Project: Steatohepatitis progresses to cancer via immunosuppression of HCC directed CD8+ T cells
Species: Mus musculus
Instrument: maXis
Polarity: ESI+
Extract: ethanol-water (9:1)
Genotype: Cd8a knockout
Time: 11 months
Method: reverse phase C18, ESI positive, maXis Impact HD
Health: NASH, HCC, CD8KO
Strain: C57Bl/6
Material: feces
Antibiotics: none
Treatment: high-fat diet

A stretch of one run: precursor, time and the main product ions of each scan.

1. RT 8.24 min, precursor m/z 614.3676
ProductMz;norm. int. [%]
122.060;15
158.082;34
176.095;15
220.040;10
341.308;91
342.310;25
560.336;50
561.337;17
578.340;12
614.367;100

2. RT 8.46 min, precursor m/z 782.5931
ProductMz;norm. int. [%]
155.013;3
310.313;9
311.314;3
341.307;66
342.311;19
421.276;4
464.314;11
482.326;100
483.329;26
524.372;4

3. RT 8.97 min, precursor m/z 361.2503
ProductMz;norm. int. [%]
83.085;7
130.998;8
149.014;18
203.179;9
223.051;9
230.137;8
311.193;13
329.205;18
337.207;20
361.251;100

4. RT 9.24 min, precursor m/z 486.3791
ProductMz;norm. int. [%]
86.097;23
121.092;4
132.103;100
133.105;7
183.048;4
262.160;4
339.243;4
448.363;5
471.353;4
483.305;4

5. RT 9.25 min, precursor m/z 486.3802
ProductMz;norm. int. [%]
86.095;21
121.106;4
132.103;100
133.103;3
145.103;3
148.997;3
203.181;3
295.226;3
449.360;4
484.316;3

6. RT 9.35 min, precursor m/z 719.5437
ProductMz;norm. int. [%]
365.269;18
366.269;7
368.263;8
374.260;13
374.764;5
377.268;100
378.271;20
545.393;7
545.893;4
551.401;4

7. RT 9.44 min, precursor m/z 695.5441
ProductMz;norm. int. [%]
353.268;9
354.272;3
362.261;13
362.763;6
365.268;100
366.271;22
367.277;3
368.262;2
527.400;7
527.902;4

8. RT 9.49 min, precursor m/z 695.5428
ProductMz;norm. int. [%]
353.268;13
354.274;3
362.260;4
365.268;100
366.272;22
367.272;3
527.403;2
692.481;3
693.426;3
693.484;4

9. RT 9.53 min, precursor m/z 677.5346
ProductMz;norm. int. [%]
347.258;100
348.260;23
349.271;8
350.262;9
350.763;4
353.269;38
354.272;3
515.401;8
515.899;3
675.484;4

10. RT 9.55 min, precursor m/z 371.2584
ProductMz;norm. int. [%]
112.028;14
223.052;11
231.145;28
263.240;20
313.207;16
331.220;22
350.260;100
350.759;26
351.269;13
371.257;39

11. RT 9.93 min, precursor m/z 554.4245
ProductMz;norm. int. [%]
244.155;13
322.208;5
339.221;34
357.230;6
376.277;100
376.780;58
377.274;8
377.783;5
378.277;9
554.419;28

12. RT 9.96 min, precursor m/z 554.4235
ProductMz;norm. int. [%]
244.156;12
321.212;5
339.223;16
340.227;6
357.233;8
376.276;100
376.777;46
377.282;9
377.780;8
554.421;33

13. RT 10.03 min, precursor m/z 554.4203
ProductMz;norm. int. [%]
149.012;5
244.153;18
321.212;10
339.223;25
340.226;8
357.235;10
376.277;100
376.780;50
377.279;15
554.426;30

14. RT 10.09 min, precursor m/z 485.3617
ProductMz;norm. int. [%]
163.153;1
262.157;1
263.166;1
342.313;1
447.340;1
482.373;1
482.418;1
483.294;1
483.381;2
485.361;100

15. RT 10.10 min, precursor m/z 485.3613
ProductMz;norm. int. [%]
221.117;1
341.304;1
401.306;1
469.332;1
482.367;1
482.419;1
483.308;1
483.344;2
483.387;3
485.360;100

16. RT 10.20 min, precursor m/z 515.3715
ProductMz;norm. int. [%]
191.105;15
290.187;8
462.264;2
495.349;2
497.326;4
497.356;4
501.393;3
512.345;6
513.356;100
515.372;82

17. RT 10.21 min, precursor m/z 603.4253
ProductMz;norm. int. [%]
140.070;8
173.128;4
459.316;4
585.422;6
586.406;4
587.433;4
600.412;8
601.409;58
601.481;18
603.424;100

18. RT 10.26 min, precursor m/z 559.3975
ProductMz;norm. int. [%]
223.173;3
279.235;3
301.214;14
541.395;4
556.329;3
556.366;4
556.427;3
557.383;94
557.449;5
559.397;100

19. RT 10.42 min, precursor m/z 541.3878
ProductMz;norm. int. [%]
356.074;3
503.413;3
521.415;3
525.402;2
527.407;3
538.358;2
538.396;5
538.429;3
539.374;28
541.389;100

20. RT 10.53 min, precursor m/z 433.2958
ProductMz;norm. int. [%]
104.072;4
120.081;14
121.085;5
125.060;2
139.079;2
166.089;19
167.093;6
385.336;2
431.318;34
433.295;100

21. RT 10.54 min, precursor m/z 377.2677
ProductMz;norm. int. [%]
109.101;9
113.133;6
121.102;8
267.273;31
285.285;8
341.249;8
341.309;57
342.315;14
359.314;20
377.270;100

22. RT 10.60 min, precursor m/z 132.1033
ProductMz;norm. int. [%]
86.096;95
132.103;100

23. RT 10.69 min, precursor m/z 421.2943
ProductMz;norm. int. [%]
151.056;2
171.142;2
309.281;2
356.271;2
377.327;3
381.298;3
385.318;3
401.335;2
419.316;3
421.295;100

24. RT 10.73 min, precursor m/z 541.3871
ProductMz;norm. int. [%]
163.076;2
300.300;2
439.365;2
503.419;2
520.411;2
523.377;3
523.440;2
525.385;2
539.372;53
541.385;100

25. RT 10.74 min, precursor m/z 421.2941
ProductMz;norm. int. [%]
119.083;8
132.119;7
183.044;7
185.966;7
240.830;7
343.340;8
347.142;7
391.797;7
419.322;15
421.298;100

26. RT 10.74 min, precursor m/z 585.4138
ProductMz;norm. int. [%]
219.103;2
245.230;2
397.369;3
531.440;2
567.390;3
571.432;2
582.380;3
583.401;18
583.463;4
585.413;100

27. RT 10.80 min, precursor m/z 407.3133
ProductMz;norm. int. [%]
117.079;11
181.024;9
190.969;12
239.149;10
247.954;10
279.199;9
284.180;10
404.801;9
405.297;11
407.319;100

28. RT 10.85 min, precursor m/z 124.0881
ProductMz;norm. int. [%]
83.059;4
124.088;100

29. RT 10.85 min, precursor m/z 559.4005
ProductMz;norm. int. [%]
109.103;3
163.109;3
280.237;3
477.389;3
527.418;4
556.377;5
556.405;4
557.384;74
557.456;18
559.398;100

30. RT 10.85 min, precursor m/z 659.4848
ProductMz;norm. int. [%]
179.142;4
294.249;4
353.245;4
639.456;5
641.463;6
656.456;16
657.370;5
657.475;46
657.533;20
659.489;100

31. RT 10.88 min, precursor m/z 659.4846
ProductMz;norm. int. [%]
121.100;3
140.069;7
265.222;3
641.473;8
642.474;3
656.452;8
656.489;9
657.471;60
657.547;20
659.486;100

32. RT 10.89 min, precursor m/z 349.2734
ProductMz;norm. int. [%]
113.113;11
300.776;10
328.183;10
329.240;10
331.178;10
331.321;18
335.291;9
347.087;9
347.314;13
349.272;100

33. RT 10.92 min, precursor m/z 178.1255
ProductMz;norm. int. [%]
119.049;20
133.133;4
178.126;100

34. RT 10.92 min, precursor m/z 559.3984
ProductMz;norm. int. [%]
167.111;5
279.271;6
427.327;8
521.427;4
539.377;8
541.377;4
557.293;4
557.383;66
557.462;18
559.397;100

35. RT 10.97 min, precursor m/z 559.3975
ProductMz;norm. int. [%]
123.118;4
167.105;5
391.347;5
427.336;20
539.394;4
556.355;5
556.419;5
557.385;93
557.459;34
559.396;100

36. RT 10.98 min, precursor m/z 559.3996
ProductMz;norm. int. [%]
133.103;5
279.275;6
427.343;11
539.381;5
556.375;9
556.412;9
557.315;6
557.385;77
557.458;37
559.396;100

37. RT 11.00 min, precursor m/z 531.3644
ProductMz;norm. int. [%]
159.117;6
202.904;7
261.150;7
278.233;10
303.231;6
307.191;34
511.406;6
529.385;24
529.429;37
531.364;100

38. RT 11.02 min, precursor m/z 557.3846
ProductMz;norm. int. [%]
167.109;5
173.135;5
197.081;7
377.349;5
427.337;8
519.405;5
554.440;5
555.371;20
555.423;7
557.382;100

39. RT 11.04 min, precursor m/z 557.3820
ProductMz;norm. int. [%]
197.083;7
247.174;5
279.230;5
427.336;7
539.383;8
539.433;8
554.371;6
555.376;17
555.429;10
557.381;100

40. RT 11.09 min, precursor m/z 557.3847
ProductMz;norm. int. [%]
95.085;4
185.136;3
197.138;4
377.346;4
539.373;4
541.466;6
554.434;3
555.359;6
555.398;7
557.383;100

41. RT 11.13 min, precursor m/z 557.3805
ProductMz;norm. int. [%]
93.069;4
109.100;7
149.112;5
167.108;5
290.186;4
429.345;5
542.408;8
555.358;11
555.436;4
557.380;100

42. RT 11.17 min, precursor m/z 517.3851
ProductMz;norm. int. [%]
261.195;4
287.206;4
389.345;4
405.298;9
499.383;4
501.417;4
514.360;10
515.324;6
515.375;100
517.389;93

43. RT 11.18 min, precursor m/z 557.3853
ProductMz;norm. int. [%]
133.104;3
135.116;3
171.141;3
539.438;4
541.415;3
541.468;4
542.385;3
555.361;4
555.406;4
557.381;100

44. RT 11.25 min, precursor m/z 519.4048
ProductMz;norm. int. [%]
95.087;7
215.182;5
341.254;6
389.345;9
405.301;15
501.396;9
503.411;12
516.375;26
517.384;100
519.401;66

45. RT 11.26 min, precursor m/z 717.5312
ProductMz;norm. int. [%]
184.079;5
319.226;6
347.256;6
348.267;3
368.322;4
377.267;4
700.475;4
714.526;10
715.500;19
717.528;100

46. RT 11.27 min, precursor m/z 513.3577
ProductMz;norm. int. [%]
178.094;5
191.110;10
205.084;5
290.187;8
395.341;5
469.340;4
476.376;4
499.372;4
511.340;18
513.355;100

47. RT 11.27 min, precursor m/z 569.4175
ProductMz;norm. int. [%]
134.104;4
147.071;4
232.179;5
318.222;4
425.396;4
441.351;6
552.416;4
566.415;9
567.402;53
569.421;100

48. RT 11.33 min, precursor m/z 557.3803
ProductMz;norm. int. [%]
161.096;2
219.103;3
536.524;2
541.383;3
554.369;7
554.439;3
555.359;4
555.407;5
555.444;3
557.382;100

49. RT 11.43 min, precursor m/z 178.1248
ProductMz;norm. int. [%]
148.074;6
178.124;100

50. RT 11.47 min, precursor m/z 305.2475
ProductMz;norm. int. [%]
80.052;6
93.070;6
95.086;10
105.049;7
113.068;9
149.132;10
222.180;6
237.032;6
265.181;6
305.250;100

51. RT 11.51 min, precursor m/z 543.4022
ProductMz;norm. int. [%]
83.087;3
121.103;6
264.270;6
318.215;7
469.398;3
481.374;4
529.433;4
540.367;9
541.388;100
543.404;83

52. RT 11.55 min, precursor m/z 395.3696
ProductMz;norm. int. [%]
81.072;10
95.085;11
133.104;13
145.103;16
159.118;15
199.148;15
241.198;12
301.285;14
338.344;13
395.365;100

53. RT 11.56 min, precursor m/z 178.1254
ProductMz;norm. int. [%]
119.050;22
120.054;9
150.127;9
162.095;9
178.128;100

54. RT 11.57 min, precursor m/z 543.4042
ProductMz;norm. int. [%]
204.091;3
234.165;3
251.204;4
264.276;5
265.277;3
525.451;3
540.380;7
540.483;2
541.387;74
543.402;100

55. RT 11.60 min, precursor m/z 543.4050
ProductMz;norm. int. [%]
107.086;3
205.083;4
234.088;4
527.403;6
529.436;6
530.445;4
540.376;5
541.388;46
541.462;4
543.405;100

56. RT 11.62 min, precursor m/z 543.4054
ProductMz;norm. int. [%]
121.101;3
144.072;3
192.070;3
333.283;3
529.416;5
540.373;6
540.419;3
540.490;4
541.388;49
543.402;100

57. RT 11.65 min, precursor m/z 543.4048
ProductMz;norm. int. [%]
133.060;3
157.122;4
527.436;4
529.433;4
540.374;5
540.464;3
541.295;3
541.386;57
541.441;4
543.404;100

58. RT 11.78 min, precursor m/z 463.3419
ProductMz;norm. int. [%]
125.062;17
131.086;9
155.109;9
183.043;11
247.058;9
295.255;9
318.738;9
417.376;14
445.383;19
463.344;100

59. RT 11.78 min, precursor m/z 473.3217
ProductMz;norm. int. [%]
249.072;50
305.093;14
305.133;44
306.140;14
361.191;91
362.196;16
417.256;79
418.272;17
471.336;77
473.319;100

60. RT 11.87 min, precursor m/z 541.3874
ProductMz;norm. int. [%]
177.090;3
191.101;14
290.181;9
291.199;4
503.413;5
506.432;3
521.417;3
538.586;4
539.372;11
541.386;100

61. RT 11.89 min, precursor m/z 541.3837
ProductMz;norm. int. [%]
148.121;4
191.105;13
290.189;7
443.396;3
506.421;3
521.434;5
538.407;3
538.573;3
539.371;7
541.386;100

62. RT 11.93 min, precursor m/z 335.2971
ProductMz;norm. int. [%]
106.065;32
109.101;13
123.119;15
149.133;16
239.201;14
271.243;17
289.258;31
317.297;23
333.157;15
335.301;100

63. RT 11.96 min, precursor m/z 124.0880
ProductMz;norm. int. [%]
83.061;1
124.088;100

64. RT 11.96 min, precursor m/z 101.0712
ProductMz;norm. int. [%]
89.503;14
101.072;100

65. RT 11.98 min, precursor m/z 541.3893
ProductMz;norm. int. [%]
191.105;16
219.098;5
283.290;5
290.188;14
369.288;4
526.456;4
527.043;4
539.407;7
539.470;4
541.389;100

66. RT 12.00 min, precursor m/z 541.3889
ProductMz;norm. int. [%]
93.070;3
189.131;3
191.103;8
423.808;3
505.424;3
523.428;5
538.401;3
539.381;4
539.401;5
541.387;100

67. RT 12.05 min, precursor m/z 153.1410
ProductMz;norm. int. [%]
97.074;4
153.139;100

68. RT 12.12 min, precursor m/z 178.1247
ProductMz;norm. int. [%]
91.053;11
109.075;13
137.962;9
163.126;8
178.126;100

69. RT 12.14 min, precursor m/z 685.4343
ProductMz;norm. int. [%]
125.002;6
184.077;68
429.086;7
668.533;7
682.477;9
682.511;6
683.434;6
683.489;20
683.563;7
685.438;100

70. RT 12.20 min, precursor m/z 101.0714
ProductMz;norm. int. [%]
100.075;47
101.071;100

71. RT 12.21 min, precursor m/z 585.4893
ProductMz;norm. int. [%]
95.087;8
119.086;9
135.117;10
161.135;12
175.155;7
195.141;8
567.468;11
583.421;8
583.465;9
585.484;100

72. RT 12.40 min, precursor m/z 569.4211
ProductMz;norm. int. [%]
264.271;15
318.220;5
377.451;5
548.543;11
549.566;5
555.525;6
566.574;6
567.405;16
567.507;5
569.419;100

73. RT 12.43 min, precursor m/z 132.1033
ProductMz;norm. int. [%]
86.096;100
87.091;6
106.013;15
111.019;11
132.101;86

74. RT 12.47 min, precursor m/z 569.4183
ProductMz;norm. int. [%]
95.081;2
191.106;10
233.121;3
248.138;3
264.267;5
290.187;5
548.535;2
549.548;3
567.401;6
569.417;100

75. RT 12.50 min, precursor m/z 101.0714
ProductMz;norm. int. [%]
98.006;4
101.072;100

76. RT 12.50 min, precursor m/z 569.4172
ProductMz;norm. int. [%]
95.086;2
138.067;3
180.073;2
191.107;7
219.101;2
279.236;2
290.190;6
531.436;1
567.413;5
569.419;100

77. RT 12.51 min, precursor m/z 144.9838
ProductMz;norm. int. [%]
104.953;9
117.962;10
121.967;100
123.967;11
124.074;5
128.076;9
131.963;10
133.961;9
144.986;65

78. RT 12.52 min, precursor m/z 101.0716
ProductMz;norm. int. [%]
100.076;12
100.513;13
101.072;100

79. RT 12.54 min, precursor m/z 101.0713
ProductMz;norm. int. [%]
100.075;14
101.017;5
101.071;100

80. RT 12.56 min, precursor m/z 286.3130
ProductMz;norm. int. [%]
85.100;8
132.997;8
167.079;9
217.144;7
222.122;9
242.877;8
269.299;8
279.917;14
282.698;7
286.310;100

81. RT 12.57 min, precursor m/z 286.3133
ProductMz;norm. int. [%]
85.101;4
97.100;5
98.860;5
136.948;4
179.051;4
199.898;5
230.877;4
261.897;4
279.908;6
286.313;100

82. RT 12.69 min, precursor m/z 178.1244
ProductMz;norm. int. [%]
135.095;6
136.087;9
153.942;10
178.126;100

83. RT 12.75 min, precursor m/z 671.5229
ProductMz;norm. int. [%]
194.132;6
233.150;4
263.161;4
264.170;5
347.258;4
364.263;4
425.344;3
668.487;7
669.512;59
671.521;100

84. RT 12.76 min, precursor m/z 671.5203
ProductMz;norm. int. [%]
108.092;3
184.089;3
220.096;3
263.166;6
347.247;3
364.258;4
668.464;4
668.504;10
669.508;67
671.522;100

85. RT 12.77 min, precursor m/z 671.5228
ProductMz;norm. int. [%]
247.166;3
263.166;5
289.189;3
335.234;4
364.257;4
653.506;3
668.494;15
669.508;89
669.980;5
671.523;100

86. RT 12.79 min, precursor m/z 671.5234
ProductMz;norm. int. [%]
263.170;5
307.264;2
347.259;2
361.313;2
667.508;2
668.496;11
669.413;3
669.502;48
669.986;3
671.523;100

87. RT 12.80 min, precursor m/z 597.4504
ProductMz;norm. int. [%]
123.082;5
279.236;7
290.188;6
313.279;5
318.213;5
346.258;6
594.500;10
595.388;6
595.439;17
597.449;100

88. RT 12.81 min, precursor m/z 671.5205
ProductMz;norm. int. [%]
263.163;4
275.165;2
297.156;2
347.254;3
348.277;2
364.264;3
668.499;9
669.506;49
669.963;3
671.521;100

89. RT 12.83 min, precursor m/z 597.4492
ProductMz;norm. int. [%]
143.090;3
191.106;5
219.139;10
220.144;4
512.290;4
531.398;3
594.522;3
595.431;19
595.514;6
597.451;100

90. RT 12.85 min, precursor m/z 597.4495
ProductMz;norm. int. [%]
135.118;3
144.943;3
318.213;3
320.313;3
559.471;3
594.361;3
594.513;6
595.429;12
595.507;3
597.448;100

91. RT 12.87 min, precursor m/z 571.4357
ProductMz;norm. int. [%]
270.281;4
282.281;10
300.295;7
308.227;4
536.511;4
554.510;7
555.532;4
569.418;18
569.463;4
571.434;100

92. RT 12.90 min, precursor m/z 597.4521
ProductMz;norm. int. [%]
191.106;10
219.142;5
290.183;3
337.294;3
344.216;3
543.484;4
594.503;4
595.409;4
595.444;8
597.451;100

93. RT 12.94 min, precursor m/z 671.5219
ProductMz;norm. int. [%]
195.185;1
207.140;2
263.166;2
294.184;1
335.221;1
347.254;2
364.263;2
668.502;4
669.508;25
671.523;100

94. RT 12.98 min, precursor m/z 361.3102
ProductMz;norm. int. [%]
106.063;7
119.091;7
142.991;6
227.169;7
243.146;6
280.993;7
311.080;8
359.245;15
359.324;11
361.308;100

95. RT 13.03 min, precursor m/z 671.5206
ProductMz;norm. int. [%]
194.129;2
263.164;8
289.187;2
347.254;3
364.261;4
668.503;5
669.428;2
669.509;27
669.581;3
671.521;100

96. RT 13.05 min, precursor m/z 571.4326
ProductMz;norm. int. [%]
187.150;3
216.145;3
235.079;3
263.237;4
284.294;5
290.188;4
568.558;5
569.429;6
569.499;4
571.435;100

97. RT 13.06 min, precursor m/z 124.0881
ProductMz;norm. int. [%]
123.058;1
123.092;14
124.041;19
124.088;100

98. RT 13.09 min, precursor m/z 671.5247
ProductMz;norm. int. [%]
223.134;2
263.169;3
264.167;3
308.267;3
364.261;5
652.533;2
668.489;6
669.439;7
669.508;31
671.522;100

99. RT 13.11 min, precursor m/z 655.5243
ProductMz;norm. int. [%]
106.051;19
280.267;15
308.261;35
309.256;14
413.298;23
637.522;17
638.528;11
652.500;31
653.512;100
655.523;94

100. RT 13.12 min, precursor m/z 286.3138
ProductMz;norm. int. [%]
85.102;21
187.139;8
201.111;6
251.914;8
256.900;10
257.251;9
263.880;5
272.182;7
279.900;9
286.314;100

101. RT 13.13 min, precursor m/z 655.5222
ProductMz;norm. int. [%]
106.051;13
280.266;22
308.261;47
330.274;14
395.291;13
413.298;13
637.514;17
652.516;20
653.510;100
655.526;81

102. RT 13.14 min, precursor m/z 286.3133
ProductMz;norm. int. [%]
85.101;9
174.137;6
181.085;6
238.879;5
243.179;11
243.880;11
286.310;100

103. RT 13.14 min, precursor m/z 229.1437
ProductMz;norm. int. [%]
107.062;7
119.974;7
134.077;6
145.958;6
163.967;8
181.972;4
189.121;10
210.103;9
229.141;100

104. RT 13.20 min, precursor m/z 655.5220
ProductMz;norm. int. [%]
145.062;10
280.266;19
308.262;35
309.263;10
326.267;18
395.296;14
638.525;19
652.507;16
653.508;100
655.517;97

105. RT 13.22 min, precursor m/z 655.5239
ProductMz;norm. int. [%]
251.236;33
280.266;27
307.265;13
308.259;30
309.269;16
395.293;16
637.519;27
652.488;22
653.508;96
655.516;100

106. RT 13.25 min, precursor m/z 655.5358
ProductMz;norm. int. [%]
106.054;24
135.124;14
145.060;25
251.241;23
280.267;17
308.234;17
308.261;22
326.270;16
652.520;18
653.515;100

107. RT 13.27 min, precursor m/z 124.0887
ProductMz;norm. int. [%]
123.095;10
123.964;4
124.042;40
124.089;100

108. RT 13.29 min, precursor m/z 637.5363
ProductMz;norm. int. [%]
271.231;11
337.274;35
339.291;27
340.295;16
543.484;12
601.521;100
602.523;37
603.521;14
619.527;18
635.501;33

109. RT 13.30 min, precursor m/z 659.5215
ProductMz;norm. int. [%]
306.254;5
324.252;6
358.241;10
359.245;5
639.541;8
655.522;6
656.487;19
656.522;19
657.510;58
659.522;100

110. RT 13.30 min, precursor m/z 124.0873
ProductMz;norm. int. [%]
123.089;7
123.967;4
124.039;26
124.087;100

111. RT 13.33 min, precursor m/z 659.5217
ProductMz;norm. int. [%]
122.029;4
307.269;5
326.269;5
358.242;22
523.450;4
523.473;4
569.495;6
656.495;15
657.510;38
659.523;100

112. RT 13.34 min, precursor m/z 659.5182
ProductMz;norm. int. [%]
196.066;6
255.161;6
326.270;15
358.245;22
359.249;8
640.493;6
656.496;12
656.529;19
657.509;57
659.516;100

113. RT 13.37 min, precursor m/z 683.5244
ProductMz;norm. int. [%]
122.037;5
147.118;5
299.262;5
376.259;9
424.134;5
662.568;6
680.487;13
680.528;5
681.499;11
683.520;100

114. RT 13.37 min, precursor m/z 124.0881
ProductMz;norm. int. [%]
123.092;11
124.040;36
124.087;100

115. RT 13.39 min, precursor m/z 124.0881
ProductMz;norm. int. [%]
123.096;9
124.040;48
124.088;100

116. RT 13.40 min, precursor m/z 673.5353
ProductMz;norm. int. [%]
228.183;3
233.161;3
243.227;3
254.165;3
347.271;3
393.274;3
606.547;3
670.509;18
671.516;23
673.539;100

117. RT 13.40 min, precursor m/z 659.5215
ProductMz;norm. int. [%]
191.183;6
217.196;6
321.238;15
358.243;7
523.453;8
655.533;7
656.526;18
657.415;9
657.508;85
659.528;100

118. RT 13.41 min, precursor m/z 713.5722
ProductMz;norm. int. [%]
137.108;3
331.263;13
407.320;4
575.522;3
633.972;4
642.505;4
710.515;5
710.564;6
711.548;19
713.568;100
